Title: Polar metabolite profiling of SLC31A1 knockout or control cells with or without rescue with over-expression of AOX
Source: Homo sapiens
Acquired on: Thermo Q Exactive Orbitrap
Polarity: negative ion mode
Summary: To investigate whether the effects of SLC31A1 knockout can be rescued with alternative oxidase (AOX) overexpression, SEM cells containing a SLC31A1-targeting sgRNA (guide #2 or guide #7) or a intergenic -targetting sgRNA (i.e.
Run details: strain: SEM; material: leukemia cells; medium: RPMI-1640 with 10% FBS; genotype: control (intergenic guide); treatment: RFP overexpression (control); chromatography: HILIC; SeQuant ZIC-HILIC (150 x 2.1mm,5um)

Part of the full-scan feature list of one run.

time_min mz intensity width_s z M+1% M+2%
2.88 185.155 1.0e5 6 - - -
2.88 136.041 9.1e4 15 - - -
2.88 169.087 9.1e4 12 - - -
2.88 142.051 7.5e4 9 - - -
2.90 126.968 1.4e6 8 - - -
2.90 319.970 9.2e5 18 - - -
2.90 366.971 2.1e5 25 - - -
2.90 171.067 1.0e5 18 - - -
2.90 480.892 1.0e5 12 - - -
2.90 151.040 8.1e4 24 - - -
2.90 213.041 7.1e4 11 - - -
2.90 90.035 6.7e4 8 - - -
2.93 122.991 1.2e6 6 - - -
2.93 209.057 1.9e5 24 - - -
2.93 163.062 7.4e4 11 - - -
2.95 321.966 8.0e4 17 - - -
2.95 122.003 7.4e5 71 - - -
2.95 461.908 4.8e5 24 - - -
2.95 179.001 4.1e5 18 - - -
2.95 178.984 4.0e5 17 - - -
2.95 290.979 2.7e5 23 - - -
2.95 378.988 2.7e5 20 - - -
2.95 124.003 1.7e5 62 - - -
2.95 462.902 1.5e5 28 - - -
2.95 204.981 1.3e5 8 - - -
2.95 180.012 1.1e5 8 - - -
2.95 191.020 1.1e5 15 - - -
2.95 492.878 1.0e5 20 - - -
2.95 763.567 9.0e4 6 - - -
2.95 194.007 8.7e4 8 - - -
2.95 287.041 7.9e4 15 - - -
2.95 455.972 7.2e4 8 - - -
2.95 597.013 7.1e4 6 - - -
2.98 257.031 4.3e5 15 - - -
2.98 166.999 4.3e5 18 - - -
2.98 148.988 3.6e5 11 - - -
2.98 256.047 3.3e5 21 1 14 -
2.98 149.043 1.9e5 27 - - -
2.98 320.973 1.8e5 18 - - -
2.98 224.987 1.4e5 10 - - -
2.98 751.554 1.3e5 6 - - -
2.98 106.996 1.3e5 6 - - -
2.98 163.985 1.3e5 20 - - -
2.98 243.016 1.2e5 3 - - -
2.98 147.987 1.0e5 9 - - -
2.98 116.014 8.9e4 17 - - -
2.98 121.035 6.9e4 6 - - -
3.00 170.010 1.2e6 18 - - -
3.00 168.967 3.6e5 28 - - -
3.00 179.056 2.4e5 26 - - -
3.00 414.920 2.1e5 21 - - -
3.00 148.944 1.0e5 6 - - -
3.00 244.985 7.8e4 6 - - -
3.00 301.996 7.1e4 13 - - -
3.03 167.994 4.6e5 19 - - -
3.03 171.030 2.1e5 12 - - -
3.03 383.966 1.6e5 9 - - -
3.03 408.981 1.4e5 12 - - -
3.03 145.051 1.3e5 23 - - -
3.03 141.020 9.8e4 9 - - -
3.03 413.030 8.6e4 12 - - -
3.03 276.981 8.3e4 6 - - -
3.03 368.975 7.0e4 7 - - -
3.03 341.099 6.7e4 4 - - -
3.05 138.968 6.0e5 6 - - -
3.05 178.984 3.7e5 7 - - -
3.05 184.952 3.0e5 13 - - -
3.05 153.988 2.5e5 6 - - -
3.05 162.993 1.9e5 65 - - -
3.05 404.930 1.9e5 3 - - -
3.05 148.947 1.9e5 20 - - -
3.05 109.041 1.2e5 7 - - -
3.05 108.975 8.2e4 7 - - -
3.05 307.962 8.2e4 4 - - -
3.07 552.935 1.1e5 9 - - -
3.08 89.024 9.6e5 21 - - -
3.08 135.030 8.7e5 15 - - -
3.08 117.019 7.6e5 13 - - -
3.08 87.045 2.7e5 16 - - -
3.08 71.014 2.5e5 18 - - -
3.08 398.003 1.5e5 16 - - -
3.08 672.911 1.3e5 13 - - -
3.08 215.056 1.1e5 7 - - -
3.08 297.154 1.0e5 7 - - -
3.08 150.998 9.9e4 10 - - -
3.08 229.036 8.2e4 4 - - -
3.08 400.949 7.2e4 6 - - -
3.10 152.972 1.1e6 27 - - -
3.10 161.009 4.8e5 13 - - -
3.10 184.971 3.5e5 7 - - -
3.10 876.871 3.4e5 13 - - -
3.10 141.955 3.0e5 10 - - -
3.10 150.986 2.8e5 12 - - -
3.10 147.030 2.1e5 12 - - -
3.10 230.986 1.3e5 15 - - -
3.10 274.954 1.3e5 4 - - -
3.10 325.020 1.3e5 10 - - -
3.13 151.964 8.2e5 33 - - -
3.13 396.999 7.3e5 26 - - -
3.13 426.914 7.3e5 15 - - -
3.13 179.001 3.6e5 10 - - -
3.13 260.923 3.5e5 25 - - -
3.13 149.000 3.2e5 9 - - -
3.13 427.172 2.6e5 13 - - -
3.13 886.859 2.2e5 13 - - -
3.13 118.030 2.1e5 63 - - -
3.13 186.965 2.0e5 10 - - -
3.13 431.934 1.5e5 15 - - -
3.13 83.991 1.3e5 7 - - -
3.13 187.965 9.4e4 6 - - -
3.15 274.984 7.7e5 24 - - -
3.15 448.921 2.8e5 16 - - -
3.15 854.889 1.3e6 16 1 32 38
3.15 426.968 8.7e5 22 - - -
3.15 426.976 3.0e5 10 - - -
3.15 426.706 2.5e5 10 - - -
3.15 169.008 2.4e5 15 - - -
3.15 127.004 1.6e5 185 - - -
3.15 153.959 1.4e5 15 - - -
3.17 426.878 6.0e5 10 - - -
3.17 364.990 1.5e5 18 - - -
3.18 122.995 6.3e5 9 - - -
3.18 157.962 1.6e5 18 - - -
3.18 155.989 1.5e5 6 - - -
3.18 96.999 1.5e5 7 - - -
3.18 96.977 1.4e5 7 - - -
3.20 382.007 1.3e5 7 - - -
3.20 80.965 4.6e5 153 - - -
3.20 153.988 3.8e5 12 - - -
3.20 341.958 2.3e5 11 - - -
3.20 333.092 2.2e5 5 - - -
3.20 137.036 2.1e5 44 - - -
3.20 199.976 1.6e5 6 - - -
3.20 296.957 8.1e4 10 - - -
3.23 167.989 4.4e5 27 - - -
3.23 155.976 4.2e5 15 - - -
3.23 383.951 4.2e5 19 - - -
3.23 133.995 3.9e5 69 - - -
3.23 295.964 2.3e5 10 - - -
3.23 167.959 2.3e5 12 - - -
3.23 230.963 2.0e5 6 - - -
3.23 308.960 1.9e5 12 - - -
3.23 263.956 1.4e5 4 - - -
3.24 367.972 3.0e5 28 - - -
3.25 430.930 9.1e5 23 - - -
3.25 106.996 6.4e5 6 - - -
3.25 392.987 3.3e5 4 - - -
3.25 127.976 3.1e5 13 - - -
3.25 92.014 2.9e5 16 - - -
3.25 426.700 2.7e5 6 - - -
3.25 106.736 2.6e5 18 - - -
3.25 109.987 2.3e5 9 - - -
3.25 149.991 2.0e5 12 - - -
3.25 186.965 1.9e5 7 - - -
3.25 322.981 1.7e5 13 - - -
3.25 152.938 1.6e5 12 - - -
3.27 195.004 8.7e5 74 - - -
3.27 230.947 7.8e5 25 - - -
3.27 114.968 5.5e5 19 - - -
3.27 184.969 4.3e5 13 - - -
3.27 291.950 4.3e5 9 - - -
3.27 231.955 3.4e5 4 - - -
3.27 425.998 2.0e5 9 - - -
3.27 151.001 1.6e5 19 - - -
3.30 94.996 8.1e5 16 - - -
3.30 520.964 5.7e5 10 - - -
3.30 87.009 4.4e5 6 - - -
3.30 825.914 3.1e5 6 - - -
3.30 620.955 3.0e5 6 - - -
3.32 275.013 1.7e5 6 - - -
3.32 73.029 8.1e5 10 - - -
3.32 156.966 7.3e5 30 - - -
3.32 153.988 6.9e5 7 - - -
3.32 212.018 5.3e5 7 - - -
3.32 384.944 4.5e5 23 - - -
3.32 293.953 2.4e5 12 - - -
3.35 294.961 1.4e6 25 - - -
3.35 302.967 6.1e5 15 - - -
3.35 155.963 5.1e5 24 - - -
3.35 187.961 4.9e5 18 - - -
3.37 153.988 9.8e5 6 - - -
3.37 268.047 5.8e5 4 - - -
3.40 306.841 3.9e5 5 - - -
3.42 181.992 7.2e5 16 - - -
3.45 185.961 1.1e6 33 - - -
3.45 123.056 1.0e6 12 - - -
3.45 87.997 7.2e5 10 - - -
3.45 139.964 5.8e5 25 - - -
3.47 258.026 8.5e5 7 - - -
3.47 128.964 1.3e6 36 - - -
3.47 153.988 1.3e6 6 - - -
3.47 139.023 1.2e6 9 - - -
3.47 394.766 1.2e6 9 - - -
3.47 229.016 8.5e5 4 - - -
3.47 153.007 8.2e5 9 - - -
3.47 416.948 8.2e5 11 - - -
3.47 188.984 6.5e5 6 - - -
3.47 243.989 4.8e5 10 - - -
3.47 268.047 4.1e5 6 - - -
3.50 153.067 1.2e6 13 - - -
3.50 112.987 1.1e6 13 - - -
3.50 76.748 6.3e5 9 - - -
3.52 307.128 7.9e5 7 - - -
3.52 258.874 7.5e5 7 - - -
3.55 138.980 1.4e6 13 - - -
3.55 215.988 1.2e6 12 - - -
3.57 87.996 1.2e6 7 - - -
3.57 167.988 6.4e5 6 - - -
3.59 302.015 6.6e5 10 - - -
3.59 140.990 9.0e5 6 - - -
3.61 618.958 1.4e6 32 - - -
3.64 234.970 1.3e6 12 - - -
3.64 306.843 8.5e5 13 - - -
3.67 261.990 1.1e6 7 - - -
3.67 228.997 1.1e6 13 - - -
3.71 243.990 8.6e5 4 - - -
3.72 178.987 1.0e6 10 - - -
3.72 139.029 8.7e5 12 - - -
3.72 111.009 7.4e5 6 - - -
3.74 310.977 8.5e5 9 - - -
3.74 175.025 9.0e5 6 - - -
3.74 78.906 7.7e5 10 - - -
3.77 206.990 9.9e5 6 - - -
3.77 88.106 9.5e5 9 - - -
3.77 76.748 8.2e5 10 - - -
3.79 263.973 7.0e5 15 - - -
3.82 242.005 1.2e6 6 - - -
3.82 306.842 9.3e5 4 - - -
3.84 189.979 1.1e6 7 - - -
3.84 302.015 1.0e6 12 - - -
3.84 246.986 8.0e5 3 - - -
3.87 108.004 1.1e6 31 - - -
3.89 139.023 1.1e6 6 - - -
3.89 399.969 1.1e6 7 - - -
3.92 167.988 1.1e6 13 - - -
3.94 241.975 1.1e6 10 - - -
3.99 206.990 1.3e6 6 - - -
3.99 213.987 1.3e6 9 - - -
3.99 302.015 1.1e6 21 - - -
3.99 306.842 9.9e5 8 - - -
4.01 303.957 8.1e5 7 - - -
4.01 286.972 1.4e6 9 - - -
4.01 305.979 1.3e6 6 - - -
4.01 244.007 9.2e5 9 - - -
4.04 303.007 7.6e5 6 - - -
4.06 259.949 6.4e5 15 - - -
4.06 139.030 1.1e6 16 - - -
4.09 151.994 1.1e6 7 - - -
4.09 76.748 9.3e5 12 - - -
4.13 275.013 1.1e6 22 - - -
4.16 263.974 5.3e5 9 - - -
4.16 154.048 1.1e6 13 - - -
4.16 181.992 9.3e5 6 - - -
4.18 260.013 9.8e5 12 - - -
4.21 228.008 1.4e6 48 - - -
4.21 246.986 1.1e6 9 - - -
4.23 273.992 6.8e5 7 - - -
4.24 286.971 1.0e6 6 - - -
4.29 156.002 1.0e6 9 - - -
4.31 310.978 8.3e5 3 - - -
4.33 258.034 1.2e6 6 - - -
4.33 259.949 6.8e5 6 - - -
4.41 307.126 8.2e5 6 - - -
4.48 302.015 1.4e6 10 - - -
4.50 229.962 1.4e6 90 - - -
4.53 303.957 1.0e6 16 - - -
4.53 258.033 1.3e6 4 - - -
4.56 175.976 1.2e6 6 - - -
4.63 78.906 1.3e6 52 - - -
4.63 258.875 1.3e6 14 - - -
4.68 275.013 9.2e5 10 - - -
4.68 302.015 1.1e6 6 - - -
4.73 618.959 1.1e6 6 - - -
4.90 259.095 1.3e6 10 - - -
4.95 246.985 1.1e6 3 - - -
5.00 399.968 1.4e6 6 - - -
5.02 258.034 1.2e6 5 - - -
5.05 260.013 1.2e6 36 - - -
5.05 307.033 1.0e6 7 - - -
5.05 200.984 1.4e6 6 - - -
5.15 306.843 1.3e6 19 - - -
5.17 153.946 1.3e6 6 - - -
5.17 138.943 1.2e6 15 - - -
5.20 258.874 1.0e6 7 - - -
5.22 228.997 9.7e5 9 - - -
5.22 303.957 7.7e5 10 - - -
5.22 154.048 9.9e5 16 - - -
5.25 199.023 1.2e6 6 - - -
5.27 168.046 1.4e6 6 - - -
5.32 270.042 1.3e6 12 - - -
5.32 149.998 8.0e5 15 - - -
5.35 145.015 8.9e5 4 - - -
5.37 228.951 5.5e5 6 - - -
5.40 190.036 9.4e5 6 - - -
5.40 121.030 8.7e5 12 - - -
5.40 189.992 6.9e5 24 - - -
5.40 258.027 5.6e5 6 - - -
5.42 246.023 8.5e5 13 - - -
5.42 273.006 6.7e5 6 - - -
5.42 338.958 4.4e5 10 - - -
5.42 302.015 4.2e5 4 - - -
5.42 273.999 4.0e5 13 - - -
5.45 154.003 1.2e6 12 - - -
5.45 255.233 7.9e5 23 - - -
5.45 205.974 7.2e5 9 - - -
5.45 234.970 6.6e5 5 - - -
5.45 156.996 6.5e5 7 - - -
5.45 178.988 4.8e5 9 - - -
5.46 594.979 6.1e5 7 - - -
5.47 159.030 1.1e6 22 - - -
5.49 262.984 9.7e5 10 - - -
5.49 395.914 7.3e5 9 - - -
5.49 228.997 5.4e5 4 - - -
5.49 277.009 4.8e5 18 - - -
5.49 136.994 4.7e5 9 - - -
5.49 235.978 4.6e5 6 - - -
5.52 87.996 8.2e5 6 - - -
5.52 222.982 7.3e5 7 - - -
5.52 122.025 7.3e5 19 - - -
5.54 394.765 1.1e6 7 - - -
5.54 197.481 9.1e5 7 - - -
5.54 197.977 6.4e5 10 - - -
5.56 257.945 8.8e5 9 - - -
5.57 261.062 9.3e5 8 - - -
5.57 307.127 4.9e5 4 - - -
5.57 273.006 4.7e5 6 - - -
5.59 153.988 9.9e5 15 - - -
5.59 258.096 9.2e5 6 - - -
5.59 87.996 8.7e5 6 - - -
5.59 111.994 6.0e5 12 - - -
5.59 244.008 4.9e5 9 - - -
5.61 260.014 3.1e5 13 - - -
5.62 353.975 6.2e5 7 - - -
5.62 310.978 4.8e5 12 - - -
5.64 258.018 8.6e5 11 - - -
5.64 395.995 9.0e5 6 - - -
5.64 184.023 7.3e5 15 - - -
5.64 149.998 6.2e5 7 - - -
5.64 175.486 5.6e5 6 - - -
5.64 241.975 5.3e5 15 - - -
5.64 153.946 4.8e5 13 - - -
5.64 234.970 4.7e5 12 - - -
5.64 150.990 4.5e5 6 - - -
5.64 156.996 3.7e5 6 - - -
5.66 395.188 1.3e6 6 - - -
5.66 395.914 7.8e5 64 - - -
5.66 395.926 6.3e5 18 - - -
5.67 154.996 1.1e6 6 - - -
5.67 258.087 9.2e5 12 - - -
5.67 194.011 4.9e5 9 - - -
5.69 229.999 3.0e5 9 - - -
5.69 395.166 8.4e5 9 - - -
5.69 395.942 7.7e5 9 - - -
5.69 335.017 5.8e5 12 - - -
5.69 587.995 3.8e5 7 - - -
5.72 106.996 1.3e6 13 - - -
5.72 394.752 1.2e6 3 - - -
5.72 257.869 1.2e6 3 - - -
5.72 257.939 5.7e5 21 - - -
5.72 217.021 5.1e5 6 - - -
5.72 261.062 3.5e5 28 - - -
5.74 137.105 1.4e6 38 - - -
5.74 87.996 8.1e5 6 - - -
5.74 88.107 4.5e5 9 - - -
5.74 257.931 3.9e5 7 - - -
5.76 394.897 1.3e6 13 - - -
5.76 257.945 7.3e5 7 - - -
5.77 85.030 1.0e6 21 - - -
5.77 152.985 8.4e5 10 - - -
5.77 71.014 6.2e5 28 - - -
5.77 154.015 6.0e5 13 - - -
5.77 197.977 4.5e5 18 - - -
5.77 182.995 4.0e5 15 - - -
5.78 395.051 7.5e5 19 - - -
5.79 149.998 6.0e5 9 - - -
5.79 594.980 5.6e5 9 - - -
5.81 274.998 1.9e5 6 - - -
5.81 586.993 1.2e6 35 - - -
5.81 145.014 1.0e6 46 - - -
5.81 395.995 7.2e5 12 - - -
5.81 222.982 6.9e5 11 - - -
5.81 395.942 6.4e5 15 - - -
5.81 180.988 3.9e5 7 - - -
5.84 102.020 9.7e5 25 - - -
5.84 391.034 6.4e5 14 - - -
5.84 179.996 5.9e5 13 - - -
5.84 153.946 3.8e5 10 - - -
5.86 395.183 8.7e5 4 - - -
5.86 258.096 5.8e5 6 - - -
5.86 217.021 4.7e5 16 - - -
5.86 83.014 4.2e5 25 - - -
5.86 241.975 2.5e5 6 - - -
5.89 108.003 4.9e5 4 - - -
5.89 189.992 3.9e5 6 - - -
5.89 115.004 3.6e5 6 - - -
5.89 201.021 3.3e5 10 - - -
5.89 584.978 2.6e5 9 - - -
5.91 198.002 4.4e5 10 - - -
5.91 234.034 3.1e5 7 - - -
5.94 395.169 9.4e5 7 - - -
